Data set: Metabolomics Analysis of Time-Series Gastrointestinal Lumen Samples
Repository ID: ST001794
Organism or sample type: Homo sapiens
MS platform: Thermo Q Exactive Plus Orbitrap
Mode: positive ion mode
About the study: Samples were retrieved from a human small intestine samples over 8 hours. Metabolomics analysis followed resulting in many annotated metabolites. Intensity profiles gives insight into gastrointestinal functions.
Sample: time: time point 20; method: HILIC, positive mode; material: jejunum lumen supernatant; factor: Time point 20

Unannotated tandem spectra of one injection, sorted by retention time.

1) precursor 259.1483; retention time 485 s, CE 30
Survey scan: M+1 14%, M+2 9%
62.9272:61 90.0659:52 201.0079:100 253.0967:54

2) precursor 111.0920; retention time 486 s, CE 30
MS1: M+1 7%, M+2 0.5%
70.0654:22 111.0920:100

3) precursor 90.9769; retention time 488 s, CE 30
64.8597:100

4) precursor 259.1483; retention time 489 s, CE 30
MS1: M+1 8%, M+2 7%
50.9935:63 52.5095:63 54.3281:60 64.4147:62 73.1367:57 196.9136:59 201.0166:100

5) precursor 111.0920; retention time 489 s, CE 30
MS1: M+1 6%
70.0653:23 111.0919:100

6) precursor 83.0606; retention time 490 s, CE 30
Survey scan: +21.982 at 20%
56.0499:2 83.0606:100

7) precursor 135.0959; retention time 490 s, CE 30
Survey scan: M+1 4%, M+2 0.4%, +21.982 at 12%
90.0742:2 93.0741:100 117.0853:3 118.0695:2 135.0959:71

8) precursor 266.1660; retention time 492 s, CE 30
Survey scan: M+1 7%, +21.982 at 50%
90.0552:9 93.0741:7 132.0771:99 135.0959:100 135.1203:1

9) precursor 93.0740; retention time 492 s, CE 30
63.0841:4 85.0632:3 93.0741:100

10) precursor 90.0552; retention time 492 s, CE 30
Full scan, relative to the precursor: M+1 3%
90.0551:100

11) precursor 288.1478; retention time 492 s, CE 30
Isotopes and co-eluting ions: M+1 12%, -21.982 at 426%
105.9969:3 136.0486:72 139.0673:69 150.9564:2 154.0591:87 157.0779:100 168.1907:2

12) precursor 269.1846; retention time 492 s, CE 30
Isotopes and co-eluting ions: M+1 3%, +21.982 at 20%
74.0966:1 93.0739:7 135.0959:100 156.0273:7 169.0576:1

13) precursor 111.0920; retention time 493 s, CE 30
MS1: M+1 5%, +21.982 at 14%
70.0654:22 111.0920:100

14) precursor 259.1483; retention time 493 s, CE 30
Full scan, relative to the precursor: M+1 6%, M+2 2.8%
73.1010:53 201.0096:100 255.2811:56

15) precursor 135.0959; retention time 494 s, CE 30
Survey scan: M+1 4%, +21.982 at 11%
90.0743:2 93.0741:100 117.0850:2 118.0694:1 135.0959:67

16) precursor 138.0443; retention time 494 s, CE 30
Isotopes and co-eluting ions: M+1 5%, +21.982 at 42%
77.9350:12 120.0474:18 138.0442:100

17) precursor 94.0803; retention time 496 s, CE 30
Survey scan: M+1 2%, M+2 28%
78.7850:24 94.0806:100

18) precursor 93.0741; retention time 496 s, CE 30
72.7471:90 93.0740:100

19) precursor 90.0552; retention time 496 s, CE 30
73.4547:80 90.0550:100

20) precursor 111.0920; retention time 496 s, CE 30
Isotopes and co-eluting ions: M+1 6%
70.0653:23 111.0919:100

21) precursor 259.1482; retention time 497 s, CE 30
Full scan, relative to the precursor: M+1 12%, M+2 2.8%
53.3761:90 103.6720:87 194.5591:100

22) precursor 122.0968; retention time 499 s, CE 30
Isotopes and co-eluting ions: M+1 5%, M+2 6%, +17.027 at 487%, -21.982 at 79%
79.0542:1 122.0968:100

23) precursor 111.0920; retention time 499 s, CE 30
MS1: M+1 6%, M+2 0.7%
70.0654:22 111.0920:100

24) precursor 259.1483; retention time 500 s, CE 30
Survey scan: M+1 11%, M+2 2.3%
54.7212:47 55.7453:58 71.3224:58 79.0355:48 128.3290:51 201.9626:100 223.2310:55 227.5398:62

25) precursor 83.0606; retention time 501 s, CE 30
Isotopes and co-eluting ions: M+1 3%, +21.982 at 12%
56.0499:7 83.0606:100

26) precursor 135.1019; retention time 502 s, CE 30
56.3769:15 71.6735:16 73.0649:20 93.0741:100 120.2827:17

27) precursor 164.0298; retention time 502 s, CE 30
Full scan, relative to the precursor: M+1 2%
62.9821:54 120.0035:100 164.0298:68

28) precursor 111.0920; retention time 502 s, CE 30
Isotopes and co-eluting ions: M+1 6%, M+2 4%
70.0653:22 111.0919:100

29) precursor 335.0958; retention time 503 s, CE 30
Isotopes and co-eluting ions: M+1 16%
203.0534:3 335.0957:100

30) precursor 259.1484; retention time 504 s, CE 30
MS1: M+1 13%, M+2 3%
74.3588:87 127.0278:79 127.0509:100 180.4539:81 211.5036:80 239.4379:85

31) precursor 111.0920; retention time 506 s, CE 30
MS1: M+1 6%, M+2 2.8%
70.0653:22 111.0919:100

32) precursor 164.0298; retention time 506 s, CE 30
57.0705:2 62.9821:50 89.0599:2 96.1121:2 120.0036:100 164.0298:73

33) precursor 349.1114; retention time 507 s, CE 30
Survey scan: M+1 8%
312.7821:1 349.1117:100

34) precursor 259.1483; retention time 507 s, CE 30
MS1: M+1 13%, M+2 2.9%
69.6706:74 81.5476:81 106.2477:70 143.8683:77 204.1998:100

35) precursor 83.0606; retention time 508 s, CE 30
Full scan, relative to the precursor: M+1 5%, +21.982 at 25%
56.0498:2 83.0606:100

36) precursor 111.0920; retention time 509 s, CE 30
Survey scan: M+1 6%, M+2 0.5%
70.0653:21 111.0919:100

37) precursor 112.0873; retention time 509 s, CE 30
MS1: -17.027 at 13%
68.0503:3 70.0657:9 71.0686:21 83.0607:10 95.0606:100 112.0877:34

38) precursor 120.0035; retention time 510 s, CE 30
56.0499:25 74.0601:100 120.0032:29

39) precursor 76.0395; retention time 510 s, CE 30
76.0395:100 76.1032:52

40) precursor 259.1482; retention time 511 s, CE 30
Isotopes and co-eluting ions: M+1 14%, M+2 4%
52.4409:33 53.7702:33 59.1849:33 65.2000:30 105.1103:40 176.1531:39 190.3111:37 197.3920:100 197.4131:58

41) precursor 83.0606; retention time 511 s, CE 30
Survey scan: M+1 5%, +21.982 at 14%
56.0499:3 83.0606:100

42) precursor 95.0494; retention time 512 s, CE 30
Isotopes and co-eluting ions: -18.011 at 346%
53.0391:5 95.0494:100

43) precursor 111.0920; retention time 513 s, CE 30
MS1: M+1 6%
70.0653:23 111.0919:100

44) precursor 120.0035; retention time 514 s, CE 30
56.0500:62 71.0480:44 74.0603:100 94.8589:49

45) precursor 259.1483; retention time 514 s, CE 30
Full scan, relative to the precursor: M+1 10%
53.7387:19 65.9587:19 85.3677:20 109.6468:19 112.0504:18 197.3864:24 197.4054:100

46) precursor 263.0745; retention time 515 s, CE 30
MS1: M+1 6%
75.8868:1 190.8727:1 263.0746:100

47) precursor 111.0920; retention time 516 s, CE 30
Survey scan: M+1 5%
70.0654:22 111.0920:100

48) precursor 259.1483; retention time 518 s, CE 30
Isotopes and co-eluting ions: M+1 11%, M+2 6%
55.8597:88 57.1103:81 65.1209:85 65.1391:100 76.4890:89

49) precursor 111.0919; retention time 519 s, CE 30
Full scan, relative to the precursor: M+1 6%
70.0653:22 111.0919:100

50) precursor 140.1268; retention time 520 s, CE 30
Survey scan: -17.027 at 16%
99.1002:11 112.0956:7 116.9725:12 131.8757:5 140.1271:100

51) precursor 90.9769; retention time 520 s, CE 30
50.0153:100 64.2661:84 64.6762:86 65.3809:86 74.6368:99 86.5395:87

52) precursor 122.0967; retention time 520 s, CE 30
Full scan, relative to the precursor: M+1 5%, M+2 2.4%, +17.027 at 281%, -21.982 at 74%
79.0543:1 122.0968:100

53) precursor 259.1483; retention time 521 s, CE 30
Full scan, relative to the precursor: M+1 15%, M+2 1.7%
51.0773:1 60.0811:2 86.0966:2 87.0998:6 104.1072:70 105.1107:100 124.9998:11 126.0038:4 184.0739:5 185.0776:9 191.0411:12 199.1322:5 259.1459:1

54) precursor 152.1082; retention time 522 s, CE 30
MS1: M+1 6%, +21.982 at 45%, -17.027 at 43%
87.0635:12 88.0698:37 89.0760:34 105.0963:1 106.1027:9 107.0867:3 134.0754:17 135.0570:1 135.0816:100 152.1082:12

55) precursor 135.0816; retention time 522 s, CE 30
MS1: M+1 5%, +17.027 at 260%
61.0813:1 87.0634:4 88.0698:22 89.0538:1 89.0760:100 90.0600:7 107.0867:5 135.0816:42

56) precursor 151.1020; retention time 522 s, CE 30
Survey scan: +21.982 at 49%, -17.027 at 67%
86.0571:5 87.0635:34 88.0698:46 89.0600:5 105.0964:9 106.0805:3 133.0690:11 134.0753:100 135.0815:2 151.1019:10

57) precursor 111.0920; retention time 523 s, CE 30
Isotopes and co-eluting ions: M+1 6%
70.0654:22 111.0920:100

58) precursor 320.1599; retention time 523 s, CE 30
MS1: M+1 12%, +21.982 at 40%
105.9694:11 151.0484:52 152.0328:48 156.0797:46 157.0631:21 159.1130:19 169.0583:93 174.0901:100 201.0092:24 260.7852:12

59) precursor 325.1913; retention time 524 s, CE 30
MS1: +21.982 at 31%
56.8949:6 86.1034:6 150.0341:6 156.0791:46 157.0638:29 174.0902:100 178.0594:23 186.9670:7 188.0688:23 215.1582:6

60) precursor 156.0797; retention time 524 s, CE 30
52.9685:2 62.9652:2 72.0809:2 85.0761:3 96.0812:4 110.0714:3 111.0924:3 113.1077:100 156.0797:86

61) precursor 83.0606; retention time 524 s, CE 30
56.0498:2 83.0606:100

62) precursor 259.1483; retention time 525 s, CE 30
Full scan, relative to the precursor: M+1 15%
85.9566:4 87.0995:5 104.1073:91 105.1107:100 125.0002:15 185.0778:8 191.0405:24 221.9257:5

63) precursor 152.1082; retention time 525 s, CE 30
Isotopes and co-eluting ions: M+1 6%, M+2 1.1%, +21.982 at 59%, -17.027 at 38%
87.0634:11 88.0697:34 89.0760:34 106.1027:8 107.0866:3 134.0754:16 135.0816:100 152.1083:12

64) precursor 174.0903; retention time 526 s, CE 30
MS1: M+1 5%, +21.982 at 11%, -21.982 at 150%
129.0692:5 155.0743:1 156.0797:100 157.0637:48 174.0903:24

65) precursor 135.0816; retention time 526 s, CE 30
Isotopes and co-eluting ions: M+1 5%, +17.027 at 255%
87.0635:4 88.0698:22 89.0760:100 90.0600:7 107.0867:5 135.0816:42

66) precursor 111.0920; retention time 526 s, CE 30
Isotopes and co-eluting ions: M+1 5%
70.0654:22 111.0920:100

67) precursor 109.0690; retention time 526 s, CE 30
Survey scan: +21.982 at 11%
63.0635:100 91.0584:16 109.0692:5

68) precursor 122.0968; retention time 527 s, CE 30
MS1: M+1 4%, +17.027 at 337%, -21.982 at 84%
79.0544:1 122.0968:100

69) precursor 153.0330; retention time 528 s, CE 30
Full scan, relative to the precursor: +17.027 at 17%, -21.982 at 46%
55.9316:2 62.9821:45 88.0700:4 89.0727:18 90.0794:18 107.0861:2 121.0098:100 135.0806:14 136.0855:61 153.0332:87

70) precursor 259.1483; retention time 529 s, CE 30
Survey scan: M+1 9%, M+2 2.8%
61.9318:4 104.1065:8 105.1106:24 118.0541:4 168.0508:23 188.0357:27 195.0748:100 207.1445:5

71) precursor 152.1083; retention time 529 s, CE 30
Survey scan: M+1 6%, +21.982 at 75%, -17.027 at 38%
87.0635:10 88.0697:35 89.0760:35 106.1026:9 107.0867:4 134.0753:19 135.0816:100 152.1081:12

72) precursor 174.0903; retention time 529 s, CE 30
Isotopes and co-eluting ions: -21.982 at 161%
127.9863:4 156.0797:100 157.0638:48 167.9013:4 174.0909:27

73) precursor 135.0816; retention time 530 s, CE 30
88.0697:16 89.0760:100 90.0596:4 135.0813:32

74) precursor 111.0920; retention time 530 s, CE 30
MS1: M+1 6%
70.0653:22 111.0919:100

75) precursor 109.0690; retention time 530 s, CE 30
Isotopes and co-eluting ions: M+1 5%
63.0636:100 91.0583:16 109.0687:5

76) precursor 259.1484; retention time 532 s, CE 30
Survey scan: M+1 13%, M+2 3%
104.1075:8 105.1111:8 153.0013:6 155.0323:6 168.0515:27 188.0360:12 195.0750:100

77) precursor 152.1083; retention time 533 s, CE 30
59.0687:2 85.0509:3 86.0580:10 87.0632:39 88.0694:64 89.0760:35 105.0742:9 106.0792:39 106.1026:8 107.0863:3 133.0683:2 134.0743:63 135.0816:100 152.1077:12

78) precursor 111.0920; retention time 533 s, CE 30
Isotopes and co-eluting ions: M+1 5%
70.0653:22 111.0920:100

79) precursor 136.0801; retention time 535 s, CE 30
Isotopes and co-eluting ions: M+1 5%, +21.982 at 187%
75.0307:100 76.0370:16 90.0748:64 90.0803:26 105.9628:14 112.1385:15

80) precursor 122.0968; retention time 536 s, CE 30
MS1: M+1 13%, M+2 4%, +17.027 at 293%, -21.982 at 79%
79.0545:2 122.0968:100

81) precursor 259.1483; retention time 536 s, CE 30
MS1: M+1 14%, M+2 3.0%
64.9751:75 79.9478:82 160.8397:91 179.9796:100

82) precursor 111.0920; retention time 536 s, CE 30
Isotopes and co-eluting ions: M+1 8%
70.0654:23 111.0920:100

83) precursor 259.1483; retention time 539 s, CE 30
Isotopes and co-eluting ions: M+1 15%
57.2716:85 102.7084:100 175.5534:86

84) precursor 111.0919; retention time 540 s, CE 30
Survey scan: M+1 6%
70.0654:21 111.0919:100

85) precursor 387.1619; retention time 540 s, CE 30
59.5059:86 61.4800:88 187.6409:100

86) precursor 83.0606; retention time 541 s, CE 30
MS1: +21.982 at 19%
56.0499:2 83.0606:100

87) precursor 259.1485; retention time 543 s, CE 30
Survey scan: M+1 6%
58.3537:64 61.6299:64 66.1433:76 116.5910:71 143.3509:62 147.6914:68 175.9469:63 190.9440:72 201.9595:100

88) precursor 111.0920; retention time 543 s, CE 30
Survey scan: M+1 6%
70.0654:21 111.0920:100

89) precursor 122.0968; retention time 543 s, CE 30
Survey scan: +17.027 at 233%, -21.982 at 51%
79.0543:1 122.0968:100

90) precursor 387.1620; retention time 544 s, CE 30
62.2229:95 82.9638:97 139.4601:100 190.6577:89 202.3378:99

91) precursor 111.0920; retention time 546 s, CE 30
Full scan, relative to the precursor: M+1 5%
70.0654:22 111.0920:100
